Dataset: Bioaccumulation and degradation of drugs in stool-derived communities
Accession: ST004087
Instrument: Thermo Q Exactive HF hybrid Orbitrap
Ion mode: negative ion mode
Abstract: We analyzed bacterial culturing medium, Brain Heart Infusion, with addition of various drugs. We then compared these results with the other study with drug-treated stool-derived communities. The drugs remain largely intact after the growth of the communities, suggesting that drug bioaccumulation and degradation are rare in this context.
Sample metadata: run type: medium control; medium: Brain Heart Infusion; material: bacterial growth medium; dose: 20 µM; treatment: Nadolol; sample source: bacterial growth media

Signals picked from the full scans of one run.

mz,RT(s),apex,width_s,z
115.920,20,1.3e6,5,-
187.941,20,9.7e5,2,-
299.919,20,9.1e5,1,1
144.923,20,7.7e5,5,-
173.926,20,7.6e5,3,-
232.931,20,5.0e5,3,1
131.090,20,4.4e5,1,-
362.876,20,4.1e5,3,1
163.897,20,2.9e5,1,-
221.903,20,2.9e5,1,-
218.929,20,2.7e5,1,-
229.937,20,2.2e5,3,-
117.928,20,2.2e5,3,-
134.046,20,1.8e5,10,-
140.912,20,1.7e5,1,-
116.920,20,1.6e5,4,-
207.931,20,1.5e5,2,-
233.930,20,1.4e5,3,-
192.928,20,1.3e5,9,-
102.948,21,3.9e5,10,-
231.033,21,3.4e5,1,-
282.959,21,2.8e5,3,-
305.082,21,2.7e5,1,-
213.055,21,2.5e5,1,-
129.936,21,2.1e5,3,-
128.959,21,1.7e5,6,-
140.985,21,1.7e5,3,-
215.033,21,1.6e5,3,-
277.021,21,1.5e5,1,-
165.074,21,1.3e5,19,-
203.002,21,5.6e5,2,1
258.916,21,3.3e5,8,-
96.959,21,2.2e5,9,-
240.911,21,1.7e5,3,-
587.383,22,3.0e5,2,1
135.970,22,2.7e5,3,-
188.986,22,2.1e5,2,-
180.973,22,1.5e5,3,-
180.899,22,2.7e5,3,-
326.904,22,1.3e5,7,-
233.155,22,5.6e5,2,1
180.030,22,3.3e5,2,-
220.147,22,3.2e5,2,-
112.962,22,2.1e5,4,-
365.216,23,7.4e5,2,1
567.392,23,6.6e5,2,1
239.129,23,5.8e5,2,-
381.211,23,4.9e5,2,-
583.387,23,1.7e5,3,1
113.006,23,2.2e5,5,-
223.134,23,1.8e5,2,-
395.244,23,1.4e5,3,-
403.307,24,1.4e6,2,1
547.017,24,1.3e6,2,-
545.019,24,6.7e5,2,-
549.015,24,5.9e5,2,-
383.227,24,2.9e5,2,-
498.229,24,1.9e5,2,-
375.275,24,1.4e6,2,1
417.286,24,6.2e5,2,-
365.246,24,5.5e5,2,1
104.034,24,5.3e5,9,-
387.115,24,4.5e5,9,-
173.104,24,4.4e5,9,-
179.056,24,4.1e5,5,-
299.259,24,4.0e5,2,-
196.007,24,3.1e5,2,-
141.045,24,3.0e5,2,-
260.060,24,2.8e5,3,-
186.056,24,2.8e5,2,-
695.565,24,2.7e5,2,-
470.198,24,1.9e5,2,-
355.020,24,1.4e5,6,-
293.176,25,1.4e6,2,1
309.171,25,8.9e5,2,-
194.118,25,7.4e5,2,-
228.103,25,7.2e5,1,-
118.029,25,4.3e5,3,-
253.145,25,3.8e5,2,-
337.030,25,1.9e5,5,-
241.145,25,1.3e5,2,-
204.066,25,1.5e6,2,-
172.040,25,1.3e6,2,-
141.001,25,1.2e6,2,-
180.066,25,1.0e6,2,-
123.008,25,1.0e6,2,-
313.177,25,7.8e5,2,-
367.231,25,7.0e5,2,1
172.080,25,7.0e5,1,-
184.134,25,6.7e5,1,-
214.108,25,6.6e5,2,-
135.044,25,6.4e5,1,-
198.150,25,6.3e5,2,-
276.124,25,6.2e5,1,-
241.010,25,6.0e5,3,-
166.087,25,4.6e5,2,-
273.017,25,4.4e5,3,-
260.096,25,4.4e5,1,-
255.026,25,3.9e5,2,-
341.208,25,3.1e5,2,-
287.032,25,2.7e5,2,-
305.023,25,2.5e5,4,-
227.129,25,2.5e5,2,-
259.001,25,2.5e5,5,-
152.071,25,2.4e5,2,-
301.012,25,2.2e5,3,-
319.039,25,1.9e5,3,-
262.109,25,1.9e5,1,-
193.098,25,1.8e5,2,-
333.018,25,1.6e5,5,-
321.018,25,1.5e5,6,-
283.021,25,1.5e5,4,-
365.024,25,1.5e5,5,-
253.011,25,1.4e5,3,-
152.996,25,1.3e5,25,-
299.057,25,1.3e5,2,-
297.037,25,1.3e5,2,-
150.055,25,1.4e6,2,-
459.280,25,1.4e6,2,1
149.024,25,1.2e6,2,-
249.153,25,1.2e6,2,-
144.991,25,1.1e6,2,-
164.035,25,1.1e6,3,-
186.040,25,9.9e5,2,-
153.022,25,9.7e5,2,-
191.019,25,9.2e5,2,-
223.020,25,8.7e5,2,-
181.050,25,8.5e5,2,-
174.055,25,8.4e5,2,-
226.018,25,8.4e5,2,-
277.184,25,8.3e5,2,-
176.998,25,7.8e5,2,-
135.970,25,7.6e5,2,-
215.038,25,7.5e5,2,-
217.017,25,7.4e5,2,-
291.200,25,7.4e5,2,1
299.161,25,7.1e5,2,-
428.186,25,6.9e5,2,1
209.004,25,6.8e5,2,-
153.019,25,6.6e5,2,-
191.013,25,6.3e5,2,-
172.991,25,5.8e5,2,-
173.093,25,5.6e5,2,-
249.985,25,5.2e5,2,-
228.160,25,5.1e5,2,-
201.022,25,5.0e5,2,-
128.996,25,4.4e5,3,-
354.240,25,4.4e5,2,-
305.216,25,4.3e5,2,-
329.233,25,4.2e5,2,-
92.995,25,4.1e5,2,-
262.145,25,4.1e5,2,-
214.145,25,4.0e5,2,-
109.029,25,3.8e5,2,-
155.873,25,3.6e5,2,-
205.029,25,3.3e5,2,-
230.013,25,3.2e5,2,-
188.071,25,3.1e5,3,-
266.964,25,3.0e5,2,-
179.035,25,2.9e5,3,-
188.002,25,2.8e5,2,-
239.015,25,2.6e5,3,-
483.103,25,2.6e5,2,-
485.101,25,2.6e5,2,-
269.140,25,2.4e5,2,-
271.021,25,2.4e5,3,-
141.016,25,2.4e5,2,-
199.108,25,2.3e5,5,-
363.029,25,2.3e5,2,-
311.169,25,2.3e5,3,-
315.028,25,2.3e5,2,-
207.008,25,2.2e5,2,-
175.002,25,2.1e5,2,-
173.022,25,2.1e5,2,-
281.025,25,2.1e5,2,-
251.015,25,2.0e5,3,-
219.008,25,2.0e5,2,-
313.032,25,1.9e5,2,-
319.231,25,1.9e5,3,-
248.960,25,1.9e5,2,-
212.002,25,1.9e5,3,-
145.007,25,1.9e5,2,-
204.993,25,1.8e5,2,-
221.024,25,1.8e5,2,-
299.016,25,1.8e5,3,-
249.018,25,1.8e5,6,-
331.022,25,1.7e5,3,-
259.192,25,1.7e5,2,-
381.019,25,1.6e5,2,-
236.999,25,1.6e5,3,-
319.002,25,1.6e5,4,-
340.167,25,1.6e5,3,-
268.130,25,1.6e5,2,-
269.006,25,1.5e5,4,-
176.071,25,1.5e5,2,-
171.007,25,1.5e5,2,-
182.007,25,1.5e5,2,-
211.134,25,1.4e5,2,-
427.041,25,1.4e5,2,-
207.139,25,1.3e5,4,-
229.098,26,1.4e6,3,1
183.848,26,8.6e5,1,-
235.926,26,6.5e5,2,-
185.845,26,5.2e5,2,-
299.919,26,4.5e5,2,-
132.029,26,3.5e5,9,-
165.019,26,3.2e5,3,-
239.997,26,3.2e5,2,-
179.001,26,2.5e5,2,-
336.859,26,2.5e5,3,-
267.010,26,1.8e5,2,-
309.044,26,1.8e5,2,-
263.083,26,1.5e5,2,-
144.943,26,1.5e5,15,-
233.930,26,1.3e5,15,-
213.070,26,8.5e5,6,-
175.061,26,7.3e5,3,-
167.046,26,2.5e5,2,-
252.948,26,2.2e5,3,-
437.291,26,1.8e5,2,-
128.948,27,8.4e5,2,-
189.858,27,4.9e5,3,-
173.926,27,3.1e5,4,-
151.051,27,3.0e5,6,-
139.006,27,1.9e5,2,-
99.925,27,1.8e5,8,-
119.975,27,1.4e5,2,-
195.811,27,1.3e5,2,-
162.838,27,1.5e6,3,-
160.841,27,1.4e6,3,-
94.994,27,1.2e6,5,-
100.933,27,1.1e6,7,-
187.861,27,8.0e5,3,-
130.943,27,7.2e5,3,-
242.013,27,7.0e5,3,-
123.008,27,5.9e5,2,-
164.836,27,4.9e5,3,-
255.822,27,3.6e5,3,-
257.819,27,3.5e5,2,-
180.899,27,3.3e5,3,-
225.061,27,2.5e5,10,-
256.131,27,2.5e5,11,-
248.922,27,2.4e5,3,-
132.867,27,2.2e5,10,-
128.959,27,2.0e5,6,-
277.062,27,1.6e5,2,-
377.086,27,1.6e5,5,-
197.808,27,1.4e5,2,-
292.107,27,1.3e5,3,-
129.019,28,3.5e5,3,-
146.965,28,3.0e5,3,-
167.931,28,2.8e5,3,-
102.956,28,1.8e5,3,-
204.027,28,1.8e5,4,-
221.903,28,1.5e5,4,-
159.011,28,1.4e5,6,-
136.909,28,1.3e5,5,-
231.089,28,1.3e6,3,1
214.087,28,1.2e6,2,1
116.928,28,1.1e6,6,-
222.113,28,5.7e5,2,-
421.187,28,4.8e5,2,1
215.033,28,4.1e5,5,-
140.985,28,2.8e5,4,-
119.946,28,1.5e5,2,-
217.030,28,1.5e5,5,-
411.158,28,1.3e5,2,-
208.098,28,1.1e6,2,1
184.134,28,8.4e5,2,-
189.040,28,6.0e5,3,-
232.931,28,3.6e5,13,-
198.059,28,3.3e5,2,-
256.192,28,2.7e5,2,-
152.071,28,2.1e5,4,-
168.066,28,2.1e5,6,-
240.911,28,2.0e5,3,-
171.066,28,2.0e5,7,-
274.109,28,1.9e5,4,-
85.029,28,1.5e5,2,-
318.124,28,1.4e5,2,-
117.928,28,1.4e5,5,-
138.055,29,1.1e6,3,-
313.177,29,1.0e6,3,1
173.081,29,9.6e5,2,-
276.124,29,9.0e5,2,-
172.080,29,9.0e5,2,-
228.160,29,8.2e5,2,1
112.040,29,4.5e5,2,-
194.082,29,3.8e5,3,-
170.118,29,3.6e5,2,-
158.064,29,3.5e5,2,-
194.045,29,2.1e5,10,-
291.105,29,1.8e5,4,-
216.070,29,1.6e5,2,-
159.102,29,1.4e6,3,1
226.108,29,8.1e5,3,1
260.096,29,5.9e5,2,-
256.098,29,3.4e5,3,-
128.107,29,3.3e5,3,-
262.109,29,3.3e5,3,-
380.156,29,2.7e5,3,-
285.071,29,2.5e5,2,-
206.064,29,2.4e5,2,-
154.050,29,2.3e5,6,-
325.176,29,1.7e5,3,-
327.963,29,1.5e5,2,-
169.011,29,1.5e5,2,-
214.145,30,1.1e6,3,-
268.080,30,1.1e6,3,1
401.193,30,8.1e5,2,1
115.039,30,5.9e5,3,-
258.051,30,2.9e5,3,-
423.175,30,2.6e5,2,-
500.262,30,2.5e5,2,-
242.082,30,2.4e5,3,-
169.050,30,2.2e5,2,-
157.086,30,2.2e5,2,-
186.040,30,2.2e5,2,-
332.136,30,2.2e5,3,-
325.966,30,2.1e5,3,-
137.035,30,1.9e5,11,-
456.229,30,1.9e5,2,-
233.043,30,1.7e5,3,-
335.138,30,1.7e5,2,-
369.167,30,1.6e5,2,-
306.036,30,1.5e5,3,-
266.140,30,1.5e5,2,-
251.140,30,1.3e5,2,-
239.140,30,1.3e6,4,1
190.087,30,9.3e5,5,-
401.230,30,7.1e5,3,1
262.145,30,6.9e5,3,1
341.021,30,6.2e5,3,1
145.086,30,5.9e5,3,-
212.093,30,5.7e5,4,-
283.076,30,4.7e5,2,-
300.018,30,3.6e5,3,-
182.118,30,3.0e5,4,-
248.093,30,2.8e5,4,-
387.178,30,2.7e5,3,-
168.102,30,2.4e5,6,-
125.060,30,2.1e5,2,-
186.030,30,1.8e5,5,-
353.101,30,1.8e5,2,-
250.120,30,1.7e5,5,-
319.039,30,1.6e5,11,-
413.155,30,1.4e5,3,-
201.090,30,1.4e5,3,-
216.103,30,1.4e5,3,-
153.022,30,4.4e5,2,-
268.117,30,2.3e5,2,-
239.997,30,2.3e5,2,-
331.133,30,1.7e5,3,-
341.135,30,1.5e5,2,-
211.134,30,1.3e5,5,-
98.024,31,1.4e6,3,-
172.061,31,1.1e6,3,-
162.055,31,9.7e5,7,1
387.214,31,3.1e5,3,-
314.123,31,2.4e5,3,-
248.129,31,2.2e5,3,-
435.214,31,2.0e5,3,-
347.161,31,1.7e5,3,-
179.001,31,1.4e5,2,-
343.049,31,1.1e6,2,-
285.146,31,8.1e5,6,1
163.039,31,6.2e5,3,-
157.050,31,5.5e5,3,-
199.058,31,4.8e5,3,-
244.098,31,4.6e5,5,-
345.047,31,3.9e5,2,-
370.068,31,3.9e5,2,-
174.059,31,3.8e5,7,-
194.996,31,3.7e5,3,-
256.119,31,2.4e5,2,-
254.103,31,2.2e5,6,-
201.113,31,2.2e5,3,-
181.061,31,2.1e5,3,-
269.060,31,2.0e5,4,-
237.124,31,1.9e5,6,-
139.039,31,1.6e5,3,-
210.113,31,1.6e5,2,-
256.112,31,1.6e5,2,-
79.956,31,1.6e5,5,-
333.146,31,1.5e5,2,-
80.964,31,1.5e5,2,-
128.948,32,1.0e6,2,-
225.124,32,9.0e5,5,1
354.240,32,8.2e5,3,1
255.171,32,6.5e5,5,-
230.082,32,5.1e5,7,-
152.035,32,5.0e5,4,-
93.034,32,4.5e5,4,-
391.034,32,4.4e5,2,-
259.192,32,4.0e5,2,-
178.050,32,3.4e5,5,-
143.034,32,3.4e5,4,-
269.114,32,3.2e5,7,-
230.996,32,3.1e5,4,-
209.004,32,3.0e5,18,-
